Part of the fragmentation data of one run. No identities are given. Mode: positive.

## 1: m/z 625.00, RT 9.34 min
{235.170, 100}
{262.145, 79}
{357.147, 44}
{313.235, 43}
{160.077, 30}
{179.107, 30}
{277.180, 29}
{523.251, 27}
{611.304, 26}
{351.131, 24}
{246.112, 16}
{201.048, 16}
{236.173, 16}
{279.094, 16}

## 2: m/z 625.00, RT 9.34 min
{235.170, 100}
{262.145, 75}
{313.235, 41}
{357.148, 40}
{277.181, 29}
{179.107, 28}
{611.303, 28}
{160.076, 27}
{351.130, 20}
{523.252, 19}
{326.379, 17}
{246.113, 16}
{236.173, 15}
{279.094, 15}

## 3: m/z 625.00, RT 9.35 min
{235.170, 100}
{262.145, 77}
{357.147, 52}
{611.304, 46}
{313.235, 45}
{160.076, 40}
{326.378, 33}
{277.180, 30}
{523.252, 30}
{351.130, 27}
{179.107, 27}
{357.260, 21}
{324.326, 20}
{201.047, 19}

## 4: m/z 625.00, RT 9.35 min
{235.170, 100}
{611.303, 83}
{357.147, 83}
{357.261, 79}
{262.145, 79}
{160.076, 62}
{523.251, 61}
{324.326, 52}
{326.378, 52}
{313.235, 47}
{351.130, 42}
{279.094, 31}
{201.047, 30}
{277.180, 30}

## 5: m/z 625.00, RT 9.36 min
{357.261, 100}
{611.304, 66}
{357.147, 58}
{324.327, 56}
{523.252, 52}
{160.076, 42}
{235.170, 31}
{351.131, 30}
{262.146, 27}
{326.379, 23}
{279.094, 23}
{369.384, 22}
{201.047, 22}
{365.136, 22}

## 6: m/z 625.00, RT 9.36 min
{357.261, 100}
{324.326, 51}
{611.304, 47}
{357.147, 47}
{523.251, 40}
{160.076, 34}
{458.147, 24}
{351.131, 22}
{369.384, 22}
{365.136, 20}
{358.264, 18}
{279.093, 17}
{201.047, 17}
{257.107, 16}

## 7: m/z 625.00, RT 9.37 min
{357.261, 100}
{324.327, 46}
{611.304, 44}
{357.147, 43}
{458.148, 36}
{160.076, 35}
{523.251, 28}
{365.137, 27}
{415.210, 26}
{351.131, 21}
{257.108, 21}
{369.384, 19}
{358.265, 18}
{279.093, 17}

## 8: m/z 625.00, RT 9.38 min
{357.261, 100}
{611.304, 56}
{365.136, 54}
{458.147, 52}
{357.147, 52}
{415.209, 49}
{324.326, 47}
{160.076, 44}
{351.131, 27}
{257.108, 26}
{523.251, 23}
{489.166, 23}
{459.152, 22}
{243.093, 21}

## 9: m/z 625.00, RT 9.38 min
{365.136, 100}
{357.261, 94}
{415.209, 94}
{611.303, 79}
{357.147, 66}
{458.147, 57}
{160.076, 54}
{324.326, 44}
{351.131, 36}
{257.107, 33}
{459.152, 27}
{489.167, 27}
{296.237, 25}
{243.093, 25}

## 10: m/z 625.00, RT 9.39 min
{365.136, 100}
{415.209, 88}
{611.304, 72}
{357.261, 66}
{357.147, 54}
{160.076, 42}
{458.147, 31}
{351.130, 29}
{324.326, 25}
{612.308, 22}
{366.140, 21}
{416.213, 20}
{257.107, 20}
{296.237, 20}

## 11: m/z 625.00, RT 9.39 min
{365.136, 100}
{415.209, 80}
{357.261, 73}
{611.303, 68}
{357.147, 47}
{160.076, 34}
{351.130, 26}
{612.307, 22}
{451.229, 22}
{366.139, 21}
{416.214, 18}
{279.094, 18}
{201.047, 18}
{296.237, 17}

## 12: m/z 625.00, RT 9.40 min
{365.136, 100}
{357.261, 97}
{611.304, 68}
{415.209, 64}
{357.147, 43}
{451.231, 38}
{160.076, 31}
{351.131, 24}
{401.287, 22}
{612.308, 21}
{366.140, 21}
{358.265, 17}
{201.047, 17}
{279.093, 17}

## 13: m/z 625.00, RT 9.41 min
{357.261, 100}
{365.136, 89}
{611.304, 57}
{451.230, 57}
{401.288, 50}
{415.209, 45}
{357.148, 34}
{160.076, 27}
{358.265, 19}
{351.131, 19}
{612.308, 17}
{366.140, 17}
{279.094, 15}
{201.047, 14}

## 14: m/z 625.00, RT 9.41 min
{401.288, 100}
{357.261, 89}
{451.230, 74}
{365.136, 73}
{611.304, 49}
{415.209, 36}
{357.147, 28}
{160.076, 25}
{402.291, 20}
{452.234, 17}
{358.265, 16}
{279.094, 16}
{201.047, 15}
{612.308, 15}

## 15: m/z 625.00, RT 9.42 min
{401.287, 100}
{451.231, 56}
{357.261, 41}
{611.304, 32}
{365.136, 31}
{402.291, 21}
{415.209, 20}
{160.076, 15}
{357.147, 15}
{452.234, 13}
{612.308, 9}
{201.047, 9}
{351.131, 9}
{279.094, 8}

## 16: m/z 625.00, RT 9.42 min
{401.288, 100}
{451.230, 48}
{611.304, 28}
{402.291, 20}
{357.261, 19}
{365.136, 16}
{415.210, 14}
{160.076, 14}
{452.234, 11}
{357.147, 10}
{612.307, 8}
{279.094, 8}
{201.047, 7}
{264.233, 7}

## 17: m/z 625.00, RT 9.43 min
{401.287, 100}
{451.231, 47}
{611.304, 30}
{402.291, 21}
{160.076, 15}
{365.136, 11}
{415.209, 11}
{452.234, 11}
{357.261, 11}
{612.307, 9}
{279.094, 8}
{357.148, 8}
{545.365, 7}
{201.047, 7}

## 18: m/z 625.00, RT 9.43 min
{401.287, 100}
{451.230, 47}
{611.303, 34}
{160.076, 21}
{402.290, 21}
{365.136, 16}
{452.234, 11}
{612.306, 10}
{545.364, 10}
{415.209, 9}
{279.094, 9}
{201.047, 8}
{357.147, 8}
{276.232, 8}

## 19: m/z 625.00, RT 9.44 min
{401.287, 100}
{451.230, 42}
{611.303, 36}
{365.136, 35}
{160.076, 27}
{402.290, 22}
{545.366, 13}
{612.307, 11}
{201.047, 11}
{279.094, 11}
{276.232, 10}
{452.234, 10}
{264.232, 9}
{445.312, 8}

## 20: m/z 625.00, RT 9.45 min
{401.287, 100}
{365.136, 55}
{451.230, 31}
{611.303, 30}
{160.076, 28}
{445.313, 25}
{402.291, 20}
{545.364, 14}
{279.094, 13}
{201.047, 11}
{366.139, 11}
{276.233, 10}
{264.232, 9}
{612.307, 9}

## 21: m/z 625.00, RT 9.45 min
{401.287, 100}
{365.136, 68}
{445.314, 55}
{611.304, 25}
{160.076, 23}
{402.291, 21}
{451.230, 21}
{545.366, 14}
{366.140, 13}
{446.316, 13}
{279.093, 11}
{201.047, 11}
{276.233, 10}
{264.232, 9}

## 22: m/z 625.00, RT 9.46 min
{445.313, 100}
{401.287, 99}
{365.136, 79}
{446.316, 23}
{611.303, 23}
{160.076, 21}
{402.290, 21}
{451.230, 18}
{366.140, 16}
{545.365, 15}
{279.094, 12}
{201.047, 11}
{276.233, 10}
{243.095, 9}

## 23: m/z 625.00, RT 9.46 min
{445.313, 100}
{365.136, 56}
{401.287, 54}
{446.316, 23}
{611.303, 16}
{160.076, 14}
{451.230, 12}
{366.139, 11}
{545.365, 10}
{402.290, 10}
{423.251, 8}
{201.047, 8}
{279.093, 8}
{276.232, 6}

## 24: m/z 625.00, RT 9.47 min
{445.313, 100}
{365.136, 45}
{401.287, 31}
{446.316, 23}
{611.303, 15}
{160.076, 12}
{366.139, 9}
{451.230, 9}
{545.365, 9}
{423.250, 8}
{279.094, 7}
{201.047, 7}
{402.290, 6}
{276.232, 6}

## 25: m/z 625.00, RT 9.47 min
{445.313, 100}
{365.136, 36}
{446.316, 23}
{401.286, 19}
{611.303, 15}
{160.076, 12}
{545.365, 9}
{279.093, 8}
{451.230, 8}
{201.046, 8}
{366.139, 7}
{423.251, 7}
{276.232, 7}
{264.232, 6}

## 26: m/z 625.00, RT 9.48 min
{445.313, 100}
{365.136, 26}
{446.316, 22}
{611.303, 16}
{160.076, 15}
{489.339, 14}
{401.287, 13}
{201.047, 10}
{279.093, 10}
{545.365, 9}
{451.230, 9}
{276.232, 9}
{264.232, 7}
{320.221, 7}

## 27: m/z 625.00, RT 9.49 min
{445.314, 100}
{489.339, 42}
{446.316, 23}
{160.076, 19}
{611.303, 15}
{365.137, 15}
{279.094, 13}
{201.047, 12}
{451.230, 11}
{276.233, 11}
{490.342, 11}
{357.147, 10}
{401.287, 10}
{545.364, 9}

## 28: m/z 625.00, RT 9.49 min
{445.313, 100}
{489.339, 87}
{446.316, 23}
{490.342, 22}
{160.076, 21}
{451.230, 18}
{357.147, 17}
{201.047, 14}
{611.303, 13}
{282.222, 13}
{279.093, 13}
{276.232, 12}
{264.232, 9}
{351.130, 9}

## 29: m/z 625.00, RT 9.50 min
{489.339, 100}
{445.313, 67}
{490.342, 25}
{357.147, 18}
{160.076, 17}
{451.230, 16}
{446.315, 15}
{282.221, 11}
{279.093, 11}
{201.047, 10}
{351.130, 9}
{276.232, 8}
{264.233, 7}
{611.303, 7}

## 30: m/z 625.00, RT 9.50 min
{489.339, 100}
{445.313, 43}
{490.342, 25}
{357.146, 19}
{451.229, 17}
{160.076, 15}
{351.130, 11}
{282.221, 10}
{446.315, 9}
{279.093, 9}
{201.047, 8}
{276.232, 7}
{463.266, 6}
{458.146, 6}

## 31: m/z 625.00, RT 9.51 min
{489.340, 100}
{445.313, 29}
{490.342, 25}
{357.147, 23}
{451.230, 18}
{160.076, 16}
{351.131, 13}
{317.208, 12}
{282.222, 11}
{330.098, 10}
{458.148, 10}
{279.093, 9}
{533.365, 9}
{276.232, 9}

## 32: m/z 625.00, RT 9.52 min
{489.339, 100}
{357.147, 31}
{533.365, 29}
{317.208, 25}
{490.341, 25}
{160.076, 18}
{451.230, 18}
{445.313, 18}
{351.131, 17}
{361.235, 15}
{282.222, 12}
{458.147, 12}
{279.093, 11}
{330.098, 10}

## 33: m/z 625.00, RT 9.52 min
{489.340, 100}
{533.366, 81}
{357.147, 38}
{317.208, 38}
{361.235, 27}
{490.342, 24}
{534.368, 23}
{160.076, 22}
{351.131, 22}
{451.230, 17}
{279.094, 14}
{282.222, 13}
{445.313, 13}
{277.219, 11}

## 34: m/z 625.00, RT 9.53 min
{533.366, 100}
{489.340, 61}
{317.209, 30}
{357.148, 29}
{534.369, 27}
{361.235, 23}
{160.076, 17}
{351.132, 16}
{490.342, 16}
{451.231, 12}
{201.047, 10}
{279.094, 10}
{277.220, 10}
{276.233, 9}

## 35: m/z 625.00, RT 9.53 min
{533.365, 100}
{489.339, 39}
{534.368, 28}
{357.147, 20}
{317.208, 17}
{361.234, 14}
{160.076, 12}
{351.131, 11}
{490.341, 11}
{451.230, 11}
{279.094, 9}
{133.087, 8}
{201.047, 8}
{276.232, 7}

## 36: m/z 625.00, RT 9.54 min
{533.366, 100}
{489.339, 29}
{534.368, 27}
{357.147, 18}
{577.391, 15}
{451.230, 13}
{160.076, 12}
{351.131, 10}
{361.235, 10}
{317.208, 9}
{133.088, 8}
{279.093, 8}
{201.047, 8}
{490.341, 7}

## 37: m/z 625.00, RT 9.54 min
{533.366, 100}
{577.391, 44}
{534.368, 27}
{489.340, 21}
{451.230, 18}
{357.147, 18}
{160.076, 14}
{578.394, 13}
{279.093, 10}
{351.130, 10}
{201.047, 10}
{133.087, 9}
{539.282, 9}
{276.233, 8}

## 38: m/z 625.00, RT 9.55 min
{577.392, 100}
{533.366, 88}
{578.395, 29}
{534.368, 24}
{451.230, 23}
{357.147, 18}
{160.076, 18}
{539.282, 15}
{489.339, 13}
{133.087, 12}
{279.094, 11}
{201.047, 11}
{276.232, 10}
{507.294, 9}

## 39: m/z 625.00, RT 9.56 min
{577.392, 100}
{533.365, 45}
{578.395, 29}
{451.230, 15}
{534.366, 13}
{160.076, 12}
{335.125, 11}
{539.282, 11}
{357.147, 10}
{133.087, 8}
{593.365, 8}
{279.094, 8}
{201.047, 8}
{276.232, 7}

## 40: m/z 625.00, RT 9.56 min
{577.391, 100}
{578.394, 31}
{533.365, 29}
{311.294, 17}
{451.230, 16}
{621.417, 14}
{335.126, 13}
{160.076, 11}
{539.282, 9}
{534.366, 9}
{415.209, 9}
{405.261, 9}
{133.087, 8}
{357.147, 8}

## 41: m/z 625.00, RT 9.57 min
{577.391, 100}
{311.294, 65}
{621.418, 37}
{578.394, 29}
{533.365, 23}
{451.230, 20}
{430.389, 20}
{405.261, 19}
{312.297, 14}
{335.126, 13}
{415.210, 13}
{160.076, 12}
{622.420, 11}
{539.282, 10}

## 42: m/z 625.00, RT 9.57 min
{311.294, 100}
{577.392, 61}
{621.418, 56}
{430.389, 34}
{405.261, 23}
{312.297, 22}
{451.230, 19}
{578.394, 18}
{622.421, 18}
{415.210, 11}
{533.366, 11}
{160.076, 9}
{431.392, 9}
{515.262, 8}

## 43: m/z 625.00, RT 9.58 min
{311.295, 100}
{621.418, 61}
{430.389, 33}
{577.392, 32}
{312.298, 21}
{405.262, 21}
{622.421, 19}
{451.230, 16}
{515.261, 10}
{578.393, 10}
{431.392, 9}
{415.210, 7}
{160.076, 7}
{133.087, 6}

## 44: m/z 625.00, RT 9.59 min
{311.295, 100}
{621.418, 76}
{430.389, 35}
{622.422, 24}
{577.392, 23}
{312.298, 22}
{405.261, 21}
{451.230, 15}
{515.262, 14}
{431.392, 9}
{427.209, 8}
{578.392, 7}
{160.076, 7}
{133.087, 6}

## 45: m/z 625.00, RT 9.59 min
{311.295, 100}
{621.418, 99}
{430.389, 34}
{622.422, 32}
{427.209, 29}
{405.261, 22}
{577.392, 22}
{312.297, 21}
{515.262, 18}
{451.230, 17}
{160.076, 10}
{133.087, 9}
{431.393, 9}
{578.391, 7}

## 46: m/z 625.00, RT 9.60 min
{621.418, 100}
{427.209, 89}
{311.295, 74}
{622.421, 32}
{430.389, 26}
{428.213, 21}
{515.262, 20}
{577.393, 18}
{405.261, 17}
{312.297, 15}
{451.230, 15}
{160.076, 14}
{133.087, 13}
{279.094, 10}

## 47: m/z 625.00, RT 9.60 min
{427.209, 100}
{621.418, 46}
{428.213, 25}
{311.295, 24}
{622.420, 15}
{421.232, 14}
{160.076, 9}
{515.261, 9}
{133.087, 9}
{430.390, 7}
{539.283, 7}
{577.392, 7}
{279.094, 7}
{201.047, 6}

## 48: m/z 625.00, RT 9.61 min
{427.209, 100}
{428.213, 25}
{621.418, 20}
{421.233, 19}
{449.287, 10}
{311.295, 7}
{160.076, 7}
{133.087, 7}
{622.420, 7}
{281.154, 6}
{515.262, 6}
{246.127, 5}
{341.176, 5}
{201.047, 5}

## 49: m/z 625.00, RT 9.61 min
{427.209, 100}
{421.233, 26}
{428.213, 24}
{449.287, 17}
{621.418, 11}
{160.076, 7}
{515.262, 7}
{415.209, 7}
{133.087, 6}
{321.143, 6}
{281.154, 5}
{394.329, 5}
{539.283, 5}
{341.176, 5}

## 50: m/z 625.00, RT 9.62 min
{427.209, 100}
{421.233, 32}
{449.288, 27}
{428.213, 24}
{415.210, 11}
{515.261, 10}
{160.076, 9}
{621.418, 7}
{321.144, 7}
{450.291, 7}
{451.230, 7}
{133.087, 7}
{394.329, 7}
{422.236, 6}

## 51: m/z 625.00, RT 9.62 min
{427.209, 100}
{449.287, 37}
{421.233, 36}
{428.213, 24}
{415.210, 18}
{515.262, 13}
{160.076, 12}
{451.230, 10}
{133.087, 9}
{450.291, 9}
{394.329, 8}
{321.144, 7}
{360.363, 7}
{539.282, 7}

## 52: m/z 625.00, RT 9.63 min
{427.209, 100}
{449.287, 40}
{421.233, 30}
{360.363, 29}
{415.209, 24}
{428.213, 23}
{160.076, 16}
{515.261, 14}
{451.230, 12}
{133.087, 11}
{268.300, 9}
{450.291, 9}
{539.283, 8}
{513.246, 8}

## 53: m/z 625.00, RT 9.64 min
{427.209, 100}
{360.363, 67}
{449.288, 27}
{428.212, 24}
{415.209, 23}
{268.300, 21}
{361.366, 17}
{160.076, 17}
{421.233, 17}
{91.055, 15}
{451.230, 13}
{133.087, 11}
{515.261, 10}
{493.314, 9}

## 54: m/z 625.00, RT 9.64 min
{427.209, 100}
{360.363, 78}
{268.300, 25}
{428.213, 24}
{361.366, 20}
{493.314, 18}
{91.055, 16}
{415.209, 14}
{160.076, 12}
{449.287, 12}
{451.230, 9}
{133.087, 9}
{281.154, 8}
{513.246, 8}

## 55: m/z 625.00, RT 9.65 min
{427.209, 100}
{360.362, 58}
{493.313, 29}
{428.212, 24}
{268.300, 18}
{361.366, 15}
{91.055, 12}
{160.076, 9}
{410.255, 8}
{133.087, 7}
{494.317, 7}
{415.209, 7}
{301.141, 7}
{281.154, 7}

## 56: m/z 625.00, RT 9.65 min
{427.209, 100}
{360.363, 36}
{493.313, 34}
{428.213, 25}
{268.300, 10}
{361.366, 9}
{494.316, 9}
{410.256, 9}
{91.055, 8}
{160.076, 7}
{301.141, 7}
{432.269, 6}
{133.086, 6}
{281.154, 6}

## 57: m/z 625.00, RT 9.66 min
{427.209, 100}
{493.313, 35}
{428.212, 25}
{360.362, 20}
{432.269, 10}
{494.316, 9}
{410.255, 8}
{539.282, 6}
{160.076, 6}
{301.141, 6}
{268.300, 6}
{402.159, 6}
{133.087, 6}
{401.153, 5}

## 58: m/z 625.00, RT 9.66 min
{427.209, 100}
{493.314, 31}
{428.212, 25}
{432.269, 16}
{537.339, 11}
{360.362, 10}
{539.282, 9}
{494.317, 8}
{402.159, 7}
{410.256, 7}
{454.281, 7}
{432.770, 7}
{160.076, 7}
{401.153, 7}

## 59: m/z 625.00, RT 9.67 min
{427.209, 100}
{537.339, 28}
{493.313, 26}
{428.212, 24}
{432.268, 22}
{454.282, 19}
{539.282, 12}
{515.261, 12}
{432.770, 11}
{454.784, 9}
{133.086, 9}
{160.076, 8}
{402.158, 8}
{538.343, 8}

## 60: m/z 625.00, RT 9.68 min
{427.209, 100}
{537.339, 67}
{454.282, 43}
{515.261, 31}
{432.269, 29}
{428.212, 23}
{454.783, 20}
{493.313, 19}
{539.283, 19}
{538.342, 19}
{476.295, 18}
{133.086, 14}
{432.771, 13}
{160.076, 12}

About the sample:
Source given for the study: cover crops
Preparation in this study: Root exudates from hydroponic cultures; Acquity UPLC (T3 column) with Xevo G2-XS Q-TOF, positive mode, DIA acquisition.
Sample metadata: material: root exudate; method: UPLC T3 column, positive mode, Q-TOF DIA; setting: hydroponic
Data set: CoverCrop RootExudates LCMS/MS DIA
